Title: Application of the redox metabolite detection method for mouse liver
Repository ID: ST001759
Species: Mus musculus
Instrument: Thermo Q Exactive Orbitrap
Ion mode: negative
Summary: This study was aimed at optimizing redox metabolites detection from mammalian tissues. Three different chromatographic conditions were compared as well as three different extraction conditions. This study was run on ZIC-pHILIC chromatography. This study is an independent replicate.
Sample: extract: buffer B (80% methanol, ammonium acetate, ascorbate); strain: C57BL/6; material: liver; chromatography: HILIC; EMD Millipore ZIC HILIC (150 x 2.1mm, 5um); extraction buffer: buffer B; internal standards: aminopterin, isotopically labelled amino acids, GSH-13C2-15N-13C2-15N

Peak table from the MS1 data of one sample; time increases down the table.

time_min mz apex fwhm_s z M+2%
15.64 434.844 2.7e4 9 - -
15.64 266.151 1.8e4 30 - -
15.66 145.087 2.0e4 9 - -
15.66 163.113 1.9e4 12 - -
15.66 278.882 1.9e4 24 - -
15.69 96.977 6.4e4 14 - -
15.69 112.040 3.6e4 84 - -
15.69 503.055 3.1e4 11 - -
15.69 220.936 2.7e4 8 - -
15.69 112.999 2.5e4 39 - -
15.69 133.014 2.2e4 32 - -
15.69 151.026 1.8e4 8 - -
15.71 286.060 9.7e4 8 - -
15.71 170.997 1.9e4 6 - -
15.74 107.934 2.1e4 9 - -
15.76 306.985 3.0e4 11 - -
15.76 346.056 2.5e4 12 - -
15.76 309.174 1.8e4 8 - -
15.79 125.061 2.0e4 24 - -
15.79 410.825 1.9e4 8 - -
15.81 149.010 2.7e4 106 - -
15.81 172.917 2.3e4 39 - -
15.84 125.097 2.0e4 69 - -
15.84 211.134 1.9e4 29 - -
15.86 166.958 3.1e4 63 - -
15.86 228.205 3.0e4 18 - -
15.86 93.019 2.7e4 24 - -
15.86 90.028 2.1e4 8 - -
15.86 234.933 2.0e4 6 - -
15.89 163.113 2.4e4 30 - -
15.89 312.902 1.8e4 12 - -
15.94 96.978 6.9e4 14 - -
15.94 127.077 3.2e4 145 - -
15.94 188.955 2.1e4 74 - -
15.94 224.916 2.1e4 5 - -
15.94 346.878 1.8e4 8 - -
15.97 86.025 2.5e4 33 - -
15.99 169.098 2.3e4 24 - -
15.99 126.020 1.9e4 26 - -
16.02 286.060 6.9e4 5 - -
16.02 362.855 2.5e4 39 - -
16.02 116.035 2.5e4 27 - -
16.02 503.055 1.9e4 9 - -
16.04 124.007 5.9e4 18 - -
16.04 127.040 2.4e4 92 - -
16.12 158.944 2.2e4 53 - -
16.14 310.878 3.5e4 21 - -
16.14 155.947 2.0e4 30 - -
16.14 242.052 1.8e4 11 - -
16.14 74.025 1.8e4 20 - -
16.17 196.936 3.4e4 23 - -
16.17 170.997 2.1e4 21 - -
16.17 105.056 1.9e4 35 - -
16.19 135.945 2.6e4 124 - -
16.19 306.898 2.6e4 15 - -
16.19 113.036 1.8e4 15 - -
16.22 255.901 2.4e4 5 - -
16.22 149.061 2.0e4 29 - -
16.22 90.028 1.9e4 18 - -
16.24 220.147 3.6e4 11 - -
16.24 238.889 2.9e4 5 - -
16.24 165.997 2.0e4 9 - -
16.24 266.151 1.8e4 9 - -
16.27 235.905 1.9e4 6 - -
16.29 80.965 1.2e5 74 - -
16.29 96.978 7.0e4 15 - -
16.29 220.936 2.9e4 23 - -
16.29 130.051 2.4e4 184 - -
16.29 278.881 1.8e4 5 - -
16.32 93.019 2.7e4 15 - -
16.32 190.919 2.2e4 88 - -
16.32 315.886 2.1e4 12 - -
16.32 213.143 2.0e4 8 - -
16.32 416.842 1.8e4 8 - -
16.34 153.092 2.1e4 42 - -
16.34 141.056 1.9e4 35 - -
16.34 192.920 1.8e4 6 - -
16.34 145.014 1.8e4 9 - -
16.37 207.139 1.9e4 32 - -
16.39 74.991 6.4e4 38 - -
16.39 296.883 2.6e4 12 - -
16.39 139.015 2.4e4 24 - -
16.39 119.035 1.9e4 8 - -
16.42 93.019 2.7e4 24 - -
16.42 199.134 2.2e4 18 - -
16.42 179.056 2.0e4 18 - -
16.44 96.978 4.9e4 6 - -
16.44 235.954 2.7e4 10 - -
16.44 165.997 2.2e4 8 - -
16.47 329.925 2.8e4 18 - -
16.47 157.051 2.2e4 23 - -
16.49 252.944 2.1e4 5 - -
16.49 139.077 1.9e4 23 - -
16.52 225.186 1.8e4 8 - -
16.57 113.036 2.0e4 21 - -
16.62 414.846 2.4e4 3 - -
16.62 235.905 2.2e4 18 - -
16.64 220.147 3.5e4 19 - -
16.64 123.009 2.0e4 33 - -
16.64 133.066 2.0e4 15 - -
16.67 221.182 2.4e4 5 - -
16.67 179.056 2.3e4 18 - -
16.67 141.056 1.9e4 18 - -
16.69 256.916 1.9e4 5 - -
16.69 227.072 1.9e4 6 - -
16.72 119.035 2.0e4 14 - -
16.74 268.924 2.3e4 6 - -
16.80 235.954 2.9e4 9 - -
16.80 93.019 2.4e4 8 - -
16.80 416.842 2.1e4 5 - -
16.80 138.942 1.9e4 50 - -
16.82 220.936 2.3e4 6 - -
16.85 166.023 2.5e4 42 - -
16.85 292.892 1.8e4 9 - -
16.87 194.940 2.9e4 23 - -
16.87 188.955 2.0e4 21 - -
16.87 167.038 1.8e4 11 - -
16.90 199.098 2.3e4 32 - -
16.90 125.061 2.1e4 27 - -
16.90 93.019 2.0e4 8 - -
16.90 116.072 1.8e4 44 - -
16.92 159.103 1.9e4 21 - -
16.95 145.087 1.8e4 14 - -
16.97 96.978 6.1e4 23 - -
16.97 213.143 2.4e4 36 - -
16.97 278.882 1.9e4 26 - -
17.00 139.015 2.1e4 20 - -
17.00 165.997 2.0e4 14 - -
17.00 224.916 1.8e4 8 - -
17.02 314.886 8.1e4 100 - -
17.02 124.007 3.3e4 8 - -
17.02 300.917 1.8e4 5 - -
17.07 235.954 2.7e4 8 - -
17.10 93.019 3.2e4 26 - -
17.10 141.019 2.8e4 18 - -
17.15 407.903 2.4e4 7 - -
17.15 94.030 2.3e4 38 - -
17.15 172.917 2.1e4 48 - -
17.15 235.905 1.9e4 9 - -
17.20 116.035 2.5e4 62 - -
17.20 154.088 2.1e4 42 - -
17.20 267.233 1.8e4 9 - -
17.22 96.978 6.1e4 11 - -
17.22 148.962 2.9e4 133 - -
17.22 330.922 2.1e4 39 - -
17.27 170.997 2.1e4 11 - -
17.30 166.023 1.8e4 33 - -
17.32 97.030 2.2e4 59 - -
17.32 312.902 1.8e4 11 - -
17.32 208.954 1.8e4 8 - -
17.35 392.864 3.2e4 9 - -
17.35 211.134 1.9e4 32 - -
17.35 428.826 1.8e4 3 - -
17.35 163.113 1.8e4 63 - -
17.37 190.919 1.9e4 21 - -
17.37 108.046 1.8e4 80 - -
17.37 288.887 1.8e4 6 - -
17.42 151.077 2.8e4 142 - -
17.42 410.837 2.5e4 14 - -
17.45 199.098 2.4e4 9 - -
17.45 172.917 2.0e4 24 - -
17.47 162.960 1.3e5 18 - -
17.47 145.124 2.4e4 18 - -
17.47 179.056 2.3e4 21 - -
17.50 153.092 2.1e4 57 - -
17.50 96.985 2.1e4 38 - -
17.50 134.973 2.0e4 42 - -
17.50 292.892 1.8e4 6 - -
17.50 328.888 1.8e4 24 - -
17.52 96.978 5.5e4 6 - -
17.52 164.940 1.8e4 21 - -
17.55 93.019 3.2e4 21 - -
17.57 288.895 2.7e4 6 - -
17.60 74.991 5.4e4 94 - -
17.60 306.986 2.0e4 6 - -
17.62 406.903 7.8e4 143 - -
17.62 207.139 1.9e4 33 - -
17.62 272.883 1.8e4 3 - -
17.65 221.183 2.5e4 6 - -
17.65 340.204 2.0e4 19 - -
17.65 208.954 1.9e4 15 - -
17.68 227.072 2.3e4 6 - -
17.68 157.909 1.9e4 27 - -
17.70 158.976 1.9e4 23 - -
17.73 160.910 2.4e4 33 - -
17.73 170.997 2.2e4 8 - -
17.73 190.919 2.1e4 9 - -
17.78 388.854 1.9e4 6 - -
17.80 162.960 1.1e5 6 - -
17.80 156.909 7.7e4 38 - -
17.80 251.947 2.7e4 8 - -
17.80 93.019 2.3e4 8 - -
17.80 159.103 1.9e4 26 - -
17.80 163.113 1.8e4 18 - -
17.88 332.897 3.6e4 24 - -
17.88 294.180 3.0e4 20 - -
17.88 158.909 2.8e4 29 - -
17.88 252.945 2.0e4 6 - -
17.90 336.868 4.2e4 38 - -
17.93 159.066 2.6e4 26 - -
17.93 142.051 2.4e4 38 - -
17.93 199.098 2.3e4 30 - -
17.93 131.072 2.2e4 36 - -
17.95 124.007 9.3e4 6 - -
17.95 86.000 9.3e4 14 - -
17.95 195.051 8.5e4 6 - -
17.95 244.906 6.1e4 6 - -
17.95 138.942 4.7e4 6 - -
17.95 239.140 4.6e4 44 - -
17.95 238.889 3.9e4 5 - -
17.95 346.057 3.4e4 5 - -
17.95 350.871 3.3e4 3 - -
17.95 172.917 3.2e4 11 - -
17.95 364.991 3.1e4 3 - -
17.95 306.986 2.8e4 3 - -
17.95 137.967 2.7e4 21 - -
17.95 154.943 2.6e4 6 - -
17.95 133.014 2.0e4 6 - -
17.95 410.825 1.9e4 5 - -
17.95 187.061 1.9e4 62 - -
17.95 133.066 1.8e4 27 - -
17.95 178.934 1.8e4 8 - -
17.95 432.818 1.8e4 6 - -
17.98 176.942 3.4e4 158 - -
17.98 93.019 2.6e4 8 - -
17.98 123.009 2.1e4 35 - -
17.98 207.139 1.8e4 23 - -
18.00 134.973 1.8e4 17 - -
18.03 196.936 2.0e4 78 - -
18.03 208.954 1.9e4 23 - -
18.05 276.901 3.4e4 16 - -
18.08 280.905 2.6e4 3 - -
18.08 137.967 2.3e4 8 - -
18.08 116.072 2.0e4 42 - -
18.10 232.937 2.5e4 14 - -
18.10 190.919 1.8e4 20 - -
18.13 93.019 2.5e4 18 - -
18.15 168.961 3.4e4 133 - -
18.15 306.898 2.3e4 6 - -
18.15 108.046 2.1e4 8 - -
18.18 96.009 2.5e4 23 - -
18.18 223.134 1.8e4 5 - -
18.20 275.013 2.9e4 2 - -
18.20 142.051 2.1e4 60 - -
18.23 96.978 5.8e4 18 - -
18.23 396.961 2.5e4 8 - -
18.23 188.955 2.2e4 21 - -
18.25 154.972 2.3e4 87 - -
18.25 117.056 2.2e4 48 - -
18.25 139.077 2.0e4 8 - -
18.25 126.020 1.8e4 12 - -
18.28 154.960 9.5e4 201 - -
18.28 299.888 2.0e4 3 - -
18.28 166.051 2.0e4 8 - -
18.30 157.051 2.8e4 30 - -
18.30 166.023 2.3e4 51 - -
18.33 191.020 1.9e4 50 - -
18.35 234.158 2.1e4 6 - -
18.38 148.962 1.9e4 24 - -
18.38 113.036 1.9e4 23 - -
18.40 306.897 1.8e4 12 - -
18.42 354.879 5.8e4 167 - -
18.43 294.912 5.8e4 127 - -
18.43 107.934 2.0e4 11 - -
18.43 173.118 1.9e4 11 - -
18.45 396.961 2.7e4 6 - -
18.45 306.986 2.4e4 7 - -
18.45 134.973 2.0e4 15 - -
18.45 416.947 2.0e4 5 - -
18.48 194.906 6.7e4 92 - -
18.48 118.009 3.8e4 38 - -
18.48 362.855 2.2e4 4 - -
18.50 199.098 2.8e4 21 - -
18.50 167.038 1.9e4 12 - -
18.50 312.902 1.8e4 5 - -
18.50 135.945 1.8e4 39 - -
18.53 93.019 2.7e4 12 - -
18.53 126.020 2.0e4 17 - -
18.56 376.861 5.2e4 117 - -
18.56 221.182 1.9e4 6 - -
18.56 208.954 1.8e4 32 - -
18.58 122.968 1.3e5 409 - -
18.58 159.103 1.9e4 11 - -
18.61 306.985 3.4e4 3 - -
18.61 416.947 2.5e4 3 - -
18.61 257.982 2.4e4 8 - -
18.61 130.051 2.3e4 20 - -
18.61 207.139 2.2e4 21 - -
18.63 344.853 2.4e4 5 - -
18.63 123.045 1.9e4 9 - -
18.66 220.147 2.8e4 14 - -
18.68 116.080 2.4e4 45 - -
18.68 155.072 2.3e4 100 - -
18.68 151.077 1.9e4 35 - -
18.71 236.174 1.8e4 6 - -
18.73 107.050 2.4e4 87 - -
18.73 299.888 2.1e4 5 - -
18.73 145.124 2.0e4 27 - -
18.73 163.113 1.9e4 23 - -
18.76 149.061 1.9e4 20 - -
18.78 124.007 1.1e5 6 - -
18.78 86.000 1.0e5 6 - -
18.78 195.051 7.9e4 6 - -
18.78 364.991 7.0e4 4 - -
18.78 306.986 5.7e4 3 - -
18.78 137.967 3.7e4 6 - -
18.78 182.010 3.5e4 66 - -
18.78 179.056 3.1e4 6 - -
18.78 138.942 2.9e4 8 - -
18.78 257.982 2.7e4 3 - -
18.78 114.020 2.4e4 51 - -
18.78 123.009 2.0e4 32 - -
18.78 154.943 1.8e4 9 - -
18.78 101.981 1.8e4 11 - -
18.81 298.047 1.8e4 9 - -
18.81 235.905 1.8e4 7 - -
18.83 96.977 5.3e4 12 - -
18.86 332.897 2.4e4 11 - -
18.86 153.092 2.2e4 24 - -
18.88 362.993 3.7e4 3 - -
18.88 275.013 3.4e4 5 - -
18.88 306.986 5.1e4 3 - -
18.88 416.947 4.1e4 3 - -
18.88 257.981 3.9e4 5 - -
18.88 196.936 2.3e4 54 - -
18.88 221.182 2.0e4 14 - -
18.88 74.025 1.8e4 30 - -
18.91 199.098 1.9e4 26 - -
18.91 201.113 1.8e4 15 - -
18.93 308.883 2.3e4 3 - -
18.93 194.940 1.9e4 14 - -
18.96 83.014 1.9e4 95 - -
18.98 130.051 1.8e4 11 - -
19.01 234.945 6.1e4 40 - -
19.01 306.986 4.8e4 3 - -
19.01 428.825 1.8e4 3 - -
19.03 152.035 2.9e4 152 - -
19.03 111.045 2.7e4 14 - -
19.03 154.088 2.2e4 140 - -
19.06 97.030 2.0e4 80 - -
19.08 194.952 9.3e4 155 - -
19.08 113.036 2.0e4 9 - -
19.08 80.012 1.9e4 11 - -
19.08 410.825 1.8e4 8 - -
19.11 405.848 1.9e4 9 - -
19.13 396.961 3.3e4 12 - -
19.13 138.942 2.2e4 20 - -
19.13 306.898 2.0e4 24 - -
19.13 352.870 1.9e4 9 - -
19.16 195.051 3.9e4 17 - -
19.16 275.013 3.6e4 6 - -
19.16 169.098 2.2e4 95 - -
19.18 362.993 4.5e4 5 - -
19.18 364.991 2.7e4 8 - -
19.18 306.986 2.5e4 11 - -
19.21 257.982 2.3e4 17 - -
19.21 255.901 2.2e4 8 - -
19.21 208.954 2.2e4 12 - -
19.21 151.077 2.0e4 27 - -
19.21 152.989 2.0e4 15 - -
19.23 93.019 2.7e4 15 - -
19.23 117.056 2.0e4 29 - -
19.26 316.894 4.4e4 68 - -
19.28 288.887 3.4e4 12 - -
19.31 145.124 2.2e4 26 - -
19.31 142.051 2.1e4 15 - -
19.31 388.865 2.1e4 17 - -
19.33 166.041 2.3e4 35 - -
19.36 156.943 1.1e5 17 - -
19.36 328.879 1.1e5 100 - -
19.36 382.866 3.6e4 41 - -
19.36 368.872 2.2e4 47 - -
19.38 340.910 3.2e4 41 - -
19.38 127.040 2.0e4 30 - -
19.41 482.825 2.2e4 24 - -
19.41 130.087 2.1e4 35 - -
19.44 303.903 3.1e4 12 - -
19.44 340.204 1.9e4 17 - -
19.44 113.036 1.8e4 15 - -
19.46 300.917 3.4e4 36 - -
19.46 341.869 2.3e4 8 - -
19.46 207.139 1.9e4 9 - -
19.46 199.134 1.9e4 20 - -
19.48 394.852 7.7e4 49 - -
19.49 500.815 5.5e4 41 - -
19.49 391.867 3.5e4 6 - -
19.49 93.019 2.1e4 6 - -
19.49 361.866 1.8e4 5 - -
19.49 201.077 1.8e4 12 - -
19.51 434.843 7.1e4 45 - -
19.51 418.867 2.7e4 18 - -
19.51 558.803 2.4e4 15 - -
19.51 179.056 2.1e4 36 - -
19.51 441.846 2.1e4 15 - -
19.51 96.009 2.0e4 60 - -
19.54 311.892 7.5e4 38 - -
19.54 240.950 3.1e4 8 - -
19.54 515.831 2.5e4 3 - -
19.54 314.899 1.8e4 29 - -
19.54 333.899 1.8e4 9 - -
